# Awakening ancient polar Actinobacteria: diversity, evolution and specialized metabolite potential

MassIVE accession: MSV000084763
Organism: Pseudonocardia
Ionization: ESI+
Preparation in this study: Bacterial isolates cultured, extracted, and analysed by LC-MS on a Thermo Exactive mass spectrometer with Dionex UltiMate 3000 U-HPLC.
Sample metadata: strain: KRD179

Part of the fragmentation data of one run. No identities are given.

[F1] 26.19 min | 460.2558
{"mz_array": [150.0414, 257.1292, 257.3008, 275.2015, 284.0663, 293.2121, 335.2158, 389.7656, 389.8059, 418.7315],
 "intensity_array": [55, 50, 55, 153, 128, 1000, 62, 77, 41, 64]}

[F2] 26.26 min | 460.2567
{"mz_array": [146.9657, 150.0411, 257.2350, 257.2807, 275.2014, 284.0674, 293.2121, 389.8142, 418.7413, 448.4797],
 "intensity_array": [42, 81, 41, 44, 151, 133, 1000, 104, 63, 65]}

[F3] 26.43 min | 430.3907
{"mz_array": [284.0667, 311.2952, 312.2988, 389.7836],
 "intensity_array": [47, 1000, 164, 31]}

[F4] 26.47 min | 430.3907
{"mz_array": [257.1320, 257.2065, 257.2642, 284.0667, 311.2951, 312.2989, 389.8325, 418.7314],
 "intensity_array": [24, 38, 33, 61, 1000, 193, 51, 30]}

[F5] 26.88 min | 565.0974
{"mz_array": [252.2573, 284.0668, 389.8093, 389.8235, 439.1327, 448.4614, 471.1064, 472.1085, 486.1290, 518.1011],
 "intensity_array": [30, 72, 30, 29, 74, 31, 1000, 199, 122, 269]}

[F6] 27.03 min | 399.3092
{"mz_array": [257.1823, 257.1902, 283.7748, 284.0666, 311.2951, 315.1567, 373.4597, 389.7838, 389.8116, 389.8683],
 "intensity_array": [54, 52, 49, 128, 1000, 53, 67, 53, 112, 56]}

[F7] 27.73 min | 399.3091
{"mz_array": [241.8762, 252.2716, 257.2148, 258.2759, 277.1594, 284.0667, 284.3572, 311.2933, 335.1864, 389.7749],
 "intensity_array": [69, 89, 93, 79, 1000, 228, 76, 136, 70, 143]}

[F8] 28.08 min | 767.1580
{"mz_array": [252.2788, 257.2640, 284.0672, 358.9808, 389.7948, 389.8314, 415.0434, 418.7284, 471.1057, 645.8291],
 "intensity_array": [31, 35, 85, 29, 34, 61, 1000, 31, 101, 43]}

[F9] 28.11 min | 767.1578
{"mz_array": [250.0022, 257.2636, 284.0668, 373.4596, 389.8033, 415.0435, 448.4648, 471.1060, 472.6552, 645.7909],
 "intensity_array": [30, 34, 72, 27, 41, 1000, 30, 117, 27, 31]}

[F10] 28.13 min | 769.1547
{"mz_array": [284.0677, 389.8078, 415.0438, 416.0465, 417.0410, 448.4733, 471.1060, 472.1111, 473.1037, 645.7999],
 "intensity_array": [86, 63, 954, 591, 1000, 34, 62, 42, 91, 59]}

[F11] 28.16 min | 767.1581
{"mz_array": [257.1774, 284.0668, 358.9786, 389.7480, 389.7799, 415.0433, 448.4758, 471.1061, 472.6860, 645.8057],
 "intensity_array": [25, 71, 34, 48, 30, 1000, 30, 115, 24, 43]}

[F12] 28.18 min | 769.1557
{"mz_array": [257.2903, 284.0671, 389.8043, 415.0436, 416.0466, 417.0408, 471.1063, 472.1085, 473.1033, 645.7905],
 "intensity_array": [32, 86, 53, 922, 557, 1000, 51, 62, 96, 52]}

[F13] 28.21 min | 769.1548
{"mz_array": [284.0663, 389.7886, 415.0437, 416.0460, 417.0410, 418.7232, 471.1072, 472.1089, 473.1055, 645.8040],
 "intensity_array": [120, 64, 880, 549, 1000, 55, 63, 66, 104, 83]}

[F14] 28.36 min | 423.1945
{"mz_array": [133.0654, 252.2616, 279.1751, 280.1779, 284.0662, 301.1572, 319.1681, 389.7758, 389.7832, 389.8129],
 "intensity_array": [505, 59, 1000, 185, 150, 195, 50, 56, 55, 89]}

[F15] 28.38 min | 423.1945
{"mz_array": [133.0654, 134.0688, 279.1751, 280.1785, 284.0669, 301.1574, 302.1607, 319.1662, 365.1948, 389.7996],
 "intensity_array": [478, 39, 1000, 211, 93, 253, 49, 53, 113, 64]}

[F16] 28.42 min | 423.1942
{"mz_array": [133.0654, 239.1488, 252.2568, 257.2865, 279.1750, 280.1784, 284.0674, 301.1574, 389.8226, 418.7043],
 "intensity_array": [571, 37, 39, 38, 1000, 137, 89, 206, 40, 36]}

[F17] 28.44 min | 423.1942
{"mz_array": [133.0654, 279.1750, 280.1784, 284.0667, 301.1571, 319.1684, 335.1851, 365.1953, 389.8157, 418.6958],
 "intensity_array": [553, 1000, 198, 76, 222, 38, 34, 127, 52, 35]}

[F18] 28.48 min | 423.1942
{"mz_array": [133.0655, 257.1954, 279.1752, 280.1784, 284.0663, 301.1571, 377.3265, 389.7759, 389.8134, 418.7022],
 "intensity_array": [464, 44, 1000, 171, 118, 222, 59, 39, 69, 61]}

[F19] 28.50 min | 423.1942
{"mz_array": [133.0654, 257.2270, 257.2621, 257.2755, 279.1751, 280.1783, 284.0668, 301.1573, 365.1945, 389.8019],
 "intensity_array": [506, 45, 54, 54, 1000, 144, 122, 195, 193, 104]}

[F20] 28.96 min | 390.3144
{"mz_array": [221.1639, 228.7482, 257.2430, 280.1022, 284.0667, 301.2913, 319.3012, 336.3270, 354.3366, 371.1347],
 "intensity_array": [55, 62, 57, 57, 152, 54, 129, 1000, 210, 58]}

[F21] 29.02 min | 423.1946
{"mz_array": [257.2779, 279.1750, 280.1775, 284.0667, 301.1571, 302.1610, 319.1676, 353.8366, 389.7991, 418.6686],
 "intensity_array": [39, 433, 45, 92, 1000, 112, 112, 29, 64, 29]}

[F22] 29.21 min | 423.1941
{"mz_array": [252.2548, 257.1637, 257.2314, 279.1748, 284.0672, 301.1574, 302.1604, 319.1690, 389.7955, 418.6962],
 "intensity_array": [74, 71, 60, 259, 196, 1000, 101, 106, 104, 68]}

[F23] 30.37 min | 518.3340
{"mz_array": [172.1166, 206.1040, 257.3209, 284.0671, 389.7762, 389.8242, 401.8784, 418.6820, 472.6566, 493.1529],
 "intensity_array": [56, 1000, 55, 150, 91, 56, 43, 57, 48, 45]}

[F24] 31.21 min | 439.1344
{"mz_array": [116.0537, 140.1442, 172.1161, 234.0380, 252.0479, 257.2423, 257.3075, 284.0667, 382.0633, 389.7706],
 "intensity_array": [90, 99, 1000, 253, 107, 78, 76, 241, 313, 138]}

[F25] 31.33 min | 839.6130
{"mz_array": [284.0667, 389.7697, 418.6676, 419.0754, 513.8263, 537.7623, 645.7020, 718.5395, 719.5523, 779.2189],
 "intensity_array": [222, 174, 79, 92, 78, 82, 130, 1000, 90, 93]}

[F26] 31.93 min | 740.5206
{"mz_array": [284.0671, 309.2798, 389.8130, 418.7581, 577.5222, 599.5024, 600.5045, 645.7121, 697.4795, 698.4835],
 "intensity_array": [177, 256, 132, 84, 170, 1000, 331, 100, 792, 252]}

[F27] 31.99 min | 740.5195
{"mz_array": [284.0677, 309.2797, 389.7934, 577.5196, 578.5268, 599.5023, 600.5058, 645.6968, 697.4792, 698.4809],
 "intensity_array": [168, 796, 92, 152, 73, 1000, 368, 115, 850, 262]}

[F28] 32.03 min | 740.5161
{"mz_array": [284.0670, 309.2797, 389.8371, 577.5194, 578.5225, 599.5025, 600.5050, 645.6897, 697.4791, 698.4824],
 "intensity_array": [170, 959, 87, 139, 79, 1000, 301, 77, 754, 216]}

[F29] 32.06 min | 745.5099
{"mz_array": [252.2202, 284.0671, 389.7870, 389.8152, 463.2527, 464.2599, 489.3556, 603.5363, 604.5395, 645.6788],
 "intensity_array": [75, 156, 68, 92, 708, 121, 119, 1000, 380, 118]}

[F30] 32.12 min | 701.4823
{"mz_array": [252.2407, 284.0676, 335.2327, 375.2014, 389.8127, 411.4859, 419.2261, 420.2296, 448.4336, 645.7469],
 "intensity_array": [80, 210, 69, 85, 145, 69, 1000, 103, 69, 98]}

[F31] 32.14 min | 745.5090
{"mz_array": [284.0665, 389.7880, 389.8310, 448.4452, 463.2535, 464.2523, 489.3546, 603.5365, 604.5399, 645.7598],
 "intensity_array": [185, 89, 66, 73, 289, 62, 87, 1000, 423, 120]}

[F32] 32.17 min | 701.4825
{"mz_array": [252.2549, 284.0679, 375.1987, 389.7871, 419.2263, 420.2297, 448.4543, 491.2467, 613.4310, 645.7744],
 "intensity_array": [60, 176, 72, 141, 1000, 119, 81, 74, 72, 123]}

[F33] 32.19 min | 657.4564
{"mz_array": [252.2479, 257.0686, 284.0665, 375.2004, 376.2031, 389.7708, 418.7587, 447.2219, 472.7438, 645.7580],
 "intensity_array": [96, 79, 227, 1000, 109, 161, 85, 102, 78, 157]}

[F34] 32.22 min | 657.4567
{"mz_array": [252.2477, 284.0677, 331.1757, 375.2001, 376.2033, 389.7999, 418.7302, 447.2219, 537.8370, 645.7491],
 "intensity_array": [68, 139, 117, 1000, 134, 104, 68, 84, 64, 74]}

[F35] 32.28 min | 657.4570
{"mz_array": [252.2479, 257.3179, 284.0668, 331.1742, 375.2000, 376.2037, 389.8241, 447.2217, 461.2340, 645.7542],
 "intensity_array": [52, 52, 119, 69, 1000, 130, 92, 82, 57, 92]}

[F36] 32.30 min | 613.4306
{"mz_array": [257.2635, 284.0673, 287.1464, 331.1735, 332.1774, 335.2160, 389.7801, 418.7260, 448.4389, 472.7030],
 "intensity_array": [89, 183, 70, 1000, 122, 66, 146, 70, 61, 76]}

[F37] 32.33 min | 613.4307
{"mz_array": [257.2929, 284.0672, 287.1466, 331.1738, 332.1772, 389.7848, 403.1936, 472.6637, 525.3777, 613.4321],
 "intensity_array": [49, 111, 55, 1000, 99, 99, 73, 42, 66, 96]}

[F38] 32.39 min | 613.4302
{"mz_array": [252.2539, 257.2177, 284.0670, 287.1474, 331.1737, 332.1776, 389.8261, 403.1946, 418.7284, 537.8362],
 "intensity_array": [60, 56, 142, 57, 1000, 156, 86, 79, 57, 59]}

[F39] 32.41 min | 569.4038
{"mz_array": [252.2458, 257.2635, 284.0670, 287.1475, 288.1506, 389.8004, 389.8239, 472.7249, 523.4223, 569.4037],
 "intensity_array": [80, 70, 228, 1000, 82, 103, 91, 104, 95, 186]}

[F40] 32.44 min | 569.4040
{"mz_array": [257.2368, 261.1312, 284.0673, 287.1473, 288.1506, 389.7977, 418.7361, 448.4335, 472.7111, 569.4037],
 "intensity_array": [69, 60, 152, 1000, 99, 91, 59, 47, 83, 133]}

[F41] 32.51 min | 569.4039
{"mz_array": [252.2565, 284.0663, 287.1476, 288.1505, 359.1684, 389.7644, 389.7903, 448.4556, 472.6863, 569.4053],
 "intensity_array": [89, 236, 1000, 152, 109, 157, 120, 90, 103, 140]}

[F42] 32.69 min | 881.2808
{"mz_array": [257.3047, 284.0669, 389.8088, 418.6906, 448.4588, 471.1064, 472.1095, 472.6617, 473.1043, 645.7772],
 "intensity_array": [58, 124, 83, 56, 66, 1000, 778, 50, 82, 88]}

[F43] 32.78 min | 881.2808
{"mz_array": [257.2509, 284.0675, 389.7845, 448.4449, 471.1062, 472.1093, 473.1041, 537.8309, 645.7648, 809.1492],
 "intensity_array": [42, 121, 75, 40, 1000, 856, 234, 41, 72, 52]}

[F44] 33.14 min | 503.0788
{"mz_array": [172.1161, 257.1833, 257.2149, 257.3059, 284.0665, 335.2089, 389.8183, 418.7289, 439.1341, 448.4257],
 "intensity_array": [1000, 75, 60, 58, 206, 56, 92, 70, 387, 79]}

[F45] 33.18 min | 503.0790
{"mz_array": [172.1161, 173.1189, 228.7549, 252.2304, 257.2391, 284.0672, 359.2991, 389.7957, 439.1344, 448.4048],
 "intensity_array": [1000, 79, 61, 69, 71, 182, 57, 130, 445, 93]}

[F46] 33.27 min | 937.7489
{"mz_array": [284.0666, 337.2358, 389.8245, 639.4979, 653.4753, 654.4800, 655.4911, 656.4941, 657.5072, 658.5099],
 "intensity_array": [149, 277, 99, 153, 264, 108, 1000, 335, 732, 213]}

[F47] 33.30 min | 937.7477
{"mz_array": [284.0669, 337.2360, 389.8080, 639.4990, 645.7671, 653.4758, 655.4915, 656.4960, 657.5078, 658.5098],
 "intensity_array": [123, 342, 142, 110, 116, 271, 1000, 351, 625, 206]}

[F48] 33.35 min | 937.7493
{"mz_array": [284.0670, 335.2211, 337.2361, 389.8090, 653.4755, 654.4824, 655.4912, 656.4945, 657.5074, 658.5105],
 "intensity_array": [180, 116, 263, 108, 202, 103, 1000, 434, 753, 250]}

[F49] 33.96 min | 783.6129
{"mz_array": [284.0670, 389.7835, 501.3564, 502.3585, 527.3725, 603.5346, 617.4445, 625.5178, 626.5279, 645.8009],
 "intensity_array": [181, 104, 1000, 219, 117, 85, 60, 495, 112, 71]}

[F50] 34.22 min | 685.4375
{"mz_array": [252.2695, 284.0672, 361.1854, 389.7414, 389.7614, 389.7938, 403.2315, 404.2345, 448.4771, 645.8044],
 "intensity_array": [101, 229, 93, 95, 105, 136, 1000, 149, 108, 157]}

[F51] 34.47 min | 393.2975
{"mz_array": [149.0234, 150.0268, 167.0338, 228.7572, 257.2233, 257.3255, 281.1720, 282.1740, 284.0663, 389.7997],
 "intensity_array": [538, 378, 130, 88, 111, 84, 1000, 139, 224, 208]}

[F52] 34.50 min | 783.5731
{"mz_array": [284.0660, 389.8166, 393.2967, 413.2657, 448.4657, 472.7246, 501.3547, 502.3535, 625.5180, 645.7919],
 "intensity_array": [63, 38, 1000, 247, 27, 26, 109, 26, 48, 37]}

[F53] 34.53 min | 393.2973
{"mz_array": [149.0232, 150.0265, 228.7632, 250.0330, 252.2363, 257.1907, 281.1717, 282.1751, 284.0652, 389.7767],
 "intensity_array": [142, 108, 56, 52, 54, 80, 1000, 88, 148, 140]}

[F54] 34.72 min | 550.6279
{"mz_array": [252.2033, 284.0661, 298.3466, 299.3499, 329.4090, 389.7101, 389.7878, 396.2326, 448.3623, 537.7924],
 "intensity_array": [47, 121, 1000, 208, 46, 49, 59, 44, 51, 43]}

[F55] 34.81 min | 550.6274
{"mz_array": [257.1133, 257.1998, 284.0659, 296.3321, 298.3466, 299.3509, 329.4100, 389.7334, 389.7754, 396.2338],
 "intensity_array": [36, 40, 124, 46, 1000, 172, 69, 75, 67, 57]}

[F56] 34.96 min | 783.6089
{"mz_array": [284.0661, 323.2969, 389.7728, 389.7930, 501.3549, 502.3578, 527.3724, 625.5170, 626.5181, 645.6913],
 "intensity_array": [141, 65, 69, 76, 1000, 210, 85, 444, 186, 112]}

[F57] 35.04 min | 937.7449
{"mz_array": [284.0664, 335.2197, 337.2353, 639.4965, 653.4748, 654.4776, 655.4903, 656.4936, 657.5062, 658.5099],
 "intensity_array": [106, 102, 318, 192, 246, 152, 1000, 319, 590, 229]}

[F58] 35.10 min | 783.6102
{"mz_array": [284.0661, 389.7964, 448.4178, 501.3550, 502.3582, 527.3706, 603.5346, 625.5164, 626.5199, 645.7181],
 "intensity_array": [165, 127, 72, 1000, 188, 86, 134, 474, 187, 110]}

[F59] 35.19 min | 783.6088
{"mz_array": [284.0659, 323.2964, 389.7767, 448.4105, 501.3553, 502.3576, 603.5372, 625.5156, 626.5198, 645.7196],
 "intensity_array": [152, 70, 67, 77, 1000, 182, 102, 432, 217, 81]}

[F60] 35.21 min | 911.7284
{"mz_array": [284.0663, 335.2199, 337.2351, 389.7910, 629.4738, 631.4898, 632.4986, 645.7116, 655.4910, 656.4938],
 "intensity_array": [258, 139, 366, 175, 143, 505, 164, 178, 1000, 401]}

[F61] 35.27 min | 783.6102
{"mz_array": [284.0656, 323.2939, 389.7820, 472.6902, 501.3557, 502.3591, 603.5345, 625.5177, 626.5194, 645.7730],
 "intensity_array": [162, 78, 136, 72, 1000, 253, 99, 411, 154, 103]}

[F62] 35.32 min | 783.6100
{"mz_array": [284.0664, 389.7820, 389.8105, 418.7332, 501.3556, 502.3579, 527.3698, 625.5170, 626.5187, 645.7732],
 "intensity_array": [171, 79, 72, 70, 1000, 256, 108, 446, 154, 125]}

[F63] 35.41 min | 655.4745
{"mz_array": [252.2654, 284.0668, 311.2950, 331.1729, 373.2204, 374.2240, 389.7990, 418.6917, 472.6634, 645.7993],
 "intensity_array": [35, 77, 203, 132, 1000, 161, 50, 39, 41, 71]}

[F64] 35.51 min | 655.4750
{"mz_array": [284.0670, 311.2953, 315.1783, 331.1726, 373.2203, 374.2230, 389.7726, 389.7957, 448.4074, 645.7048],
 "intensity_array": [81, 48, 81, 115, 1000, 133, 32, 66, 45, 65]}

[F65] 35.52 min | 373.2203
{"mz_array": [93.9087, 136.1057, 202.2539, 214.9278, 250.9003, 257.3016, 284.0665, 315.1783, 331.1733, 332.1771],
 "intensity_array": [58, 61, 66, 57, 58, 75, 170, 405, 1000, 102]}

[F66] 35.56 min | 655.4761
{"mz_array": [257.2007, 284.0666, 315.1783, 331.1737, 373.2204, 374.2230, 389.7746, 448.4095, 537.7656, 645.7109],
 "intensity_array": [37, 86, 200, 136, 1000, 117, 61, 45, 38, 70]}

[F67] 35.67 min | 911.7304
{"mz_array": [284.0670, 335.2190, 337.2353, 389.7881, 629.4756, 631.4909, 632.4947, 645.7726, 655.4902, 656.4943],
 "intensity_array": [173, 86, 382, 91, 170, 434, 133, 127, 1000, 279]}

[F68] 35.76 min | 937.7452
{"mz_array": [284.0668, 337.2355, 639.4976, 641.5085, 653.4753, 654.4781, 655.4913, 656.4940, 657.5071, 658.5111],
 "intensity_array": [113, 258, 163, 135, 330, 100, 1000, 338, 607, 245]}

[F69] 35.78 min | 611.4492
{"mz_array": [257.1339, 257.2599, 271.1524, 284.0661, 287.1470, 329.1942, 330.1967, 355.0720, 389.8130, 586.1639],
 "intensity_array": [47, 55, 205, 129, 162, 1000, 127, 77, 84, 44]}

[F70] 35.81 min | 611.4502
{"mz_array": [257.2370, 271.1523, 283.2641, 284.0672, 287.1467, 329.1940, 330.1975, 355.0701, 389.7676, 472.6596],
 "intensity_array": [59, 225, 49, 115, 157, 1000, 138, 100, 76, 55]}

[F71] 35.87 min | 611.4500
{"mz_array": [257.2726, 271.1524, 284.0671, 287.1473, 329.1940, 330.1983, 355.0706, 389.8036, 389.8479, 468.8915],
 "intensity_array": [84, 379, 172, 173, 1000, 123, 177, 133, 77, 92]}

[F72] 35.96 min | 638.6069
{"mz_array": [257.2766, 283.2639, 284.0668, 284.2671, 311.2950, 312.2981, 389.8024, 418.7148, 448.4664, 472.6943],
 "intensity_array": [37, 924, 114, 121, 1000, 155, 65, 35, 44, 38]}

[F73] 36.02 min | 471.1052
{"mz_array": [116.0534, 146.8407, 161.2098, 172.1161, 173.1196, 208.0759, 284.0661, 286.0361, 309.0520, 389.8206],
 "intensity_array": [257, 81, 74, 1000, 74, 94, 217, 763, 170, 138]}

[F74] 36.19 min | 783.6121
{"mz_array": [284.0664, 389.7960, 418.6593, 501.3560, 502.3605, 527.3689, 603.5376, 625.5177, 626.5199, 645.7321],
 "intensity_array": [141, 118, 71, 1000, 217, 139, 72, 373, 142, 110]}

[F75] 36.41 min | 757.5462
{"mz_array": [284.0671, 375.1997, 389.7989, 417.2465, 418.2498, 433.2414, 475.2887, 476.2917, 501.3550, 645.8405],
 "intensity_array": [85, 58, 57, 285, 66, 150, 1000, 203, 70, 55]}

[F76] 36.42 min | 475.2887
{"mz_array": [228.7557, 250.0224, 284.0674, 389.8168, 417.2467, 418.2492, 433.2414, 434.2446, 448.4939, 466.8802],
 "intensity_array": [45, 42, 138, 64, 593, 97, 1000, 171, 50, 42]}

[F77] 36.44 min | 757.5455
{"mz_array": [284.0663, 375.1999, 389.7955, 417.2470, 433.2413, 475.2889, 476.2919, 501.3562, 599.5004, 645.8248],
 "intensity_array": [82, 59, 54, 319, 186, 1000, 182, 70, 48, 50]}

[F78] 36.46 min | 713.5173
{"mz_array": [257.2773, 284.0667, 331.1728, 373.2208, 389.2148, 389.7784, 389.7975, 431.2625, 432.2660, 645.8226],
 "intensity_array": [37, 64, 35, 225, 141, 36, 43, 1000, 132, 49]}

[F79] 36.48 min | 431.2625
{"mz_array": [228.7677, 252.2750, 257.1975, 284.0666, 373.2206, 374.2233, 381.1791, 389.2152, 389.7902, 390.2181],
 "intensity_array": [44, 43, 46, 124, 587, 46, 43, 1000, 63, 156]}

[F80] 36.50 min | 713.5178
{"mz_array": [257.2444, 284.0663, 331.1735, 373.2208, 374.2241, 389.2158, 389.7979, 431.2625, 432.2661, 645.8003],
 "intensity_array": [32, 66, 63, 287, 33, 159, 45, 1000, 188, 42]}

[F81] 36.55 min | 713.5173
{"mz_array": [257.2115, 284.0670, 331.1738, 373.2205, 374.2243, 389.2153, 389.7947, 431.2624, 432.2663, 645.7990],
 "intensity_array": [30, 51, 58, 317, 51, 149, 45, 1000, 171, 33]}

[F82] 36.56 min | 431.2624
{"mz_array": [257.2159, 257.2574, 257.2822, 284.0666, 373.2206, 389.2156, 389.7895, 390.2173, 409.4028, 418.6852],
 "intensity_array": [84, 97, 83, 196, 503, 1000, 119, 150, 56, 87]}

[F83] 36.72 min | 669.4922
{"mz_array": [284.0677, 287.1471, 329.1942, 345.1893, 387.2361, 388.2397, 389.8069, 418.7172, 472.6945, 645.8208],
 "intensity_array": [69, 42, 232, 174, 1000, 150, 41, 29, 29, 43]}

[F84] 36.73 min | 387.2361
{"mz_array": [202.2497, 243.7657, 257.1588, 257.2311, 284.0671, 304.2017, 329.1942, 330.1990, 345.1892, 346.1927],
 "intensity_array": [33, 33, 33, 50, 119, 34, 522, 89, 1000, 110]}

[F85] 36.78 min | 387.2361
{"mz_array": [183.0989, 257.1294, 257.2325, 284.0669, 309.0294, 329.1943, 330.1977, 345.1892, 346.1924, 384.9690],
 "intensity_array": [38, 31, 36, 82, 31, 625, 75, 1000, 103, 30]}

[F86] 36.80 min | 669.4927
{"mz_array": [284.0671, 287.1476, 329.1942, 330.1976, 345.1890, 387.2359, 388.2390, 389.8084, 472.7224, 645.7469],
 "intensity_array": [52, 61, 312, 37, 175, 1000, 162, 52, 28, 36]}

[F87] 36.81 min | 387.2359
{"mz_array": [257.1402, 257.2222, 257.2544, 269.3367, 284.0667, 287.1467, 329.1943, 330.1974, 345.1893, 346.1918],
 "intensity_array": [68, 76, 81, 66, 222, 105, 649, 90, 1000, 146]}

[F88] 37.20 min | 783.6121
{"mz_array": [208.8839, 284.0665, 389.8155, 501.3564, 502.3591, 527.3701, 603.5347, 625.5184, 626.5217, 645.8171],
 "intensity_array": [58, 135, 111, 1000, 275, 110, 74, 471, 142, 59]}

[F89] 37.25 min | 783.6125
{"mz_array": [284.0670, 389.8496, 472.6908, 501.3563, 502.3605, 527.3707, 603.5364, 619.9239, 625.5179, 626.5197],
 "intensity_array": [127, 90, 73, 1000, 216, 102, 77, 55, 462, 148]}

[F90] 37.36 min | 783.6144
{"mz_array": [284.0666, 389.7896, 448.4517, 501.3562, 502.3607, 527.3708, 603.5330, 625.5173, 626.5204, 645.7704],
 "intensity_array": [144, 100, 71, 1000, 266, 108, 119, 379, 134, 115]}

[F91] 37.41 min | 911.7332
{"mz_array": [284.0672, 337.2360, 389.8214, 448.4590, 629.4758, 631.4916, 632.4954, 653.4773, 655.4918, 656.4948],
 "intensity_array": [152, 420, 129, 93, 197, 484, 166, 129, 1000, 364]}

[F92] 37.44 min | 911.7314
{"mz_array": [284.0671, 335.2196, 337.2357, 629.4778, 631.4921, 632.4961, 653.4768, 654.4788, 655.4918, 656.4943],
 "intensity_array": [152, 119, 331, 167, 437, 163, 125, 115, 1000, 383]}

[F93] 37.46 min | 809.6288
{"mz_array": [257.2872, 284.0669, 389.8035, 472.6904, 527.3721, 528.3762, 603.5385, 625.5167, 626.5229, 645.8034],
 "intensity_array": [77, 167, 103, 79, 1000, 231, 72, 267, 87, 77]}

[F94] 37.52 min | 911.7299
{"mz_array": [284.0671, 337.2354, 389.8313, 629.4760, 631.4918, 632.4980, 645.8116, 653.4772, 655.4918, 656.4951],
 "intensity_array": [142, 330, 80, 162, 415, 133, 69, 110, 1000, 278]}

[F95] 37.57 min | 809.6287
{"mz_array": [252.2710, 284.0676, 389.8179, 418.7347, 527.3716, 528.3745, 603.5369, 625.5173, 626.5200, 645.8107],
 "intensity_array": [51, 151, 82, 56, 1000, 213, 81, 316, 82, 87]}

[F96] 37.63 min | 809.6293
{"mz_array": [284.0676, 389.8307, 472.6946, 527.3712, 528.3746, 603.5356, 625.5176, 626.5228, 645.7997, 688.5215],
 "intensity_array": [153, 110, 46, 1000, 259, 104, 331, 137, 98, 51]}

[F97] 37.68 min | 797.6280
{"mz_array": [252.2541, 284.0674, 389.7812, 389.8035, 513.3524, 515.3718, 516.3746, 625.5173, 626.5206, 645.7656],
 "intensity_array": [82, 205, 95, 92, 83, 1000, 267, 389, 120, 136]}

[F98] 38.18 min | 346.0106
{"mz_array": [112.1002, 114.9357, 174.0094, 257.1352, 258.0290, 284.0668, 284.1630, 299.0755, 302.0205, 303.0229],
 "intensity_array": [27, 42, 37, 28, 26, 66, 21, 106, 1000, 31]}

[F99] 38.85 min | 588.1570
{"mz_array": [252.2465, 257.2159, 257.2906, 284.0655, 389.7604, 389.7874, 389.8109, 448.4407, 467.0830, 471.3062],
 "intensity_array": [84, 77, 59, 177, 63, 70, 102, 76, 1000, 55]}

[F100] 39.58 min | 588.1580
{"mz_array": [257.1863, 257.2679, 284.0663, 389.7968, 417.9645, 418.6770, 448.4708, 467.0831, 527.6267, 537.7684],
 "intensity_array": [64, 87, 199, 147, 70, 94, 77, 1000, 68, 65]}

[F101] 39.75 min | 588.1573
{"mz_array": [284.0654, 389.7577, 389.7888, 416.0281, 418.7236, 448.4911, 467.0826, 522.2838, 537.8239, 584.1855],
 "intensity_array": [191, 116, 79, 62, 71, 104, 1000, 66, 72, 62]}

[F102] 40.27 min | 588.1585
{"mz_array": [228.7505, 257.2174, 284.0657, 389.7839, 389.8124, 389.8686, 418.7165, 467.0826, 472.6909, 537.8181],
 "intensity_array": [68, 111, 198, 74, 77, 67, 76, 1000, 80, 72]}

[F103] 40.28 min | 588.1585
{"mz_array": [203.9239, 228.7606, 252.2220, 284.0649, 389.7950, 389.8225, 448.3980, 467.0825, 468.0861, 472.7145],
 "intensity_array": [71, 75, 77, 229, 148, 81, 75, 1000, 158, 70]}

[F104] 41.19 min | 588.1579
{"mz_array": [228.7464, 257.1930, 257.2127, 284.0662, 389.8040, 418.7108, 448.4470, 467.0824, 468.0849, 472.6821],
 "intensity_array": [83, 84, 107, 244, 146, 84, 86, 1000, 186, 93]}

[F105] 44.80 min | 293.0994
{"mz_array": [89.9013, 132.0656, 160.0605, 228.7488, 247.0926, 250.0147, 257.0706, 257.1897, 257.2594, 284.0658],
 "intensity_array": [43, 276, 1000, 41, 84, 38, 38, 43, 43, 115]}

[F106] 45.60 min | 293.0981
{"mz_array": [132.0657, 160.0606, 161.0639, 235.1948, 247.0928, 250.0239, 257.1785, 257.2089, 257.2249, 284.0658],
 "intensity_array": [291, 1000, 42, 39, 86, 39, 48, 47, 44, 111]}

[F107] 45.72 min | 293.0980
{"mz_array": [132.0656, 160.0604, 200.9776, 231.1401, 242.2161, 247.0922, 252.2530, 254.0754, 257.2267, 284.0657],
 "intensity_array": [312, 1000, 36, 37, 36, 96, 46, 36, 34, 156]}
